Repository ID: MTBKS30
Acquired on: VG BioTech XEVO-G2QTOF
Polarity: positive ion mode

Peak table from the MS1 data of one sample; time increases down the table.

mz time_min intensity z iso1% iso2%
646.257 5.16 4.7e2 - - -
663.116 5.16 7.9e2 - - -
473.161 5.16 6.4e2 - - -
545.193 5.16 4.5e2 - - -
1089.387 5.17 8.0e2 - - -
623.144 5.17 1.5e3 - - -
610.155 5.17 8.3e2 - - -
1120.352 5.17 6.8e2 - - -
625.152 5.17 6.8e2 - - -
549.183 5.17 6.1e2 - - -
1115.344 5.17 9.5e2 - - -
495.203 5.17 7.1e2 - - -
1134.338 5.17 5.9e2 - - -
1119.353 5.18 1.1e3 - - -
1133.324 5.18 1.0e3 - - -
451.214 5.18 7.4e2 1 35 -
1117.318 5.18 5.3e2 - - -
554.241 5.18 5.9e2 - - -
593.169 5.19 1.4e3 1 38 -
612.184 5.19 1.1e3 - - -
1115.302 5.19 8.1e2 - - -
663.125 5.19 7.0e2 - - -
565.182 5.19 4.7e2 - - -
565.209 5.19 5.5e2 - - -
643.191 5.19 5.0e2 - - -
647.249 5.19 1.0e3 - - -
663.106 5.19 4.6e2 - - -
163.040 5.19 4.5e2 - - -
1135.345 5.19 1.2e3 1 49 40
670.215 5.20 6.3e2 - - -
1136.370 5.20 5.6e2 - - -
1019.369 5.20 1.4e3 - - -
645.252 5.20 8.1e2 - - -
595.193 5.20 7.7e2 1 41 -
439.283 5.20 1.5e3 1 29 -
547.219 5.20 1.3e3 - - -
495.196 5.22 8.4e2 - - -
612.169 5.22 6.3e2 - - -
661.134 5.22 4.9e2 - - -
595.256 5.23 4.8e2 - - -
457.298 5.23 4.7e2 - - -
323.259 5.23 9.6e2 1 24 -
341.271 5.23 5.0e2 - - -
595.178 5.23 9.9e2 - - -
1118.365 5.23 6.2e2 - - -
531.211 5.23 5.4e2 - - -
691.239 5.23 5.3e2 - - -
1117.346 5.24 1.1e3 1 41 -
1017.358 5.24 1.1e3 - - -
881.284 5.24 9.3e2 1 52 -
1235.329 5.24 8.2e2 1 65 27
547.215 5.24 1.2e3 - - -
1155.370 5.24 1.2e3 1 46 -
527.185 5.24 7.0e2 1 31 -
579.189 5.24 6.3e2 1 30 -
305.246 5.24 5.2e2 - - -
594.156 5.24 1.4e3 - - -
576.301 5.24 5.9e2 - - -
1217.329 5.24 1.1e3 - - -
1117.331 5.24 8.8e2 - - -
1039.393 5.24 6.3e2 - - -
527.194 5.25 7.5e2 - - -
323.255 5.25 5.6e2 - - -
632.180 5.25 4.6e2 - - -
646.267 5.25 6.8e2 - - -
1119.331 5.25 1.0e3 - - -
1120.360 5.25 7.0e2 - - -
598.196 5.25 4.6e2 - - -
449.195 5.25 6.2e2 1 27 -
305.247 5.25 4.8e2 - - -
563.199 5.26 4.9e2 - - -
723.360 5.26 7.6e2 - - -
762.264 5.26 8.3e2 - - -
1140.370 5.26 8.1e2 - - -
1120.344 5.26 8.2e2 - - -
637.324 5.26 8.4e2 - - -
1219.313 5.26 5.4e2 - - -
530.206 5.27 6.8e2 - - -
475.176 5.27 6.7e2 - - -
573.136 5.27 6.6e2 1 37 -
467.166 5.27 9.3e2 1 25 -
573.148 5.27 8.0e2 - - -
1039.412 5.27 6.0e2 - - -
1217.283 5.27 4.7e2 - - -
634.305 5.27 4.8e2 1 43 -
646.250 5.27 6.8e2 - - -
662.236 5.27 7.5e2 - - -
583.224 5.28 8.5e2 - - -
1139.396 5.28 8.0e2 - - -
177.054 5.28 5.2e2 - - -
279.650 5.28 4.8e2 - - -
557.224 5.28 6.0e2 - - -
530.214 5.28 5.9e2 - - -
762.251 5.28 5.9e2 - - -
1218.336 5.28 5.8e2 1 87 -
439.250 5.28 4.5e2 - - -
691.218 5.28 8.0e2 - - -
675.368 5.28 5.4e2 - - -
1022.402 5.28 5.7e2 - - -
611.189 5.28 7.4e2 - - -
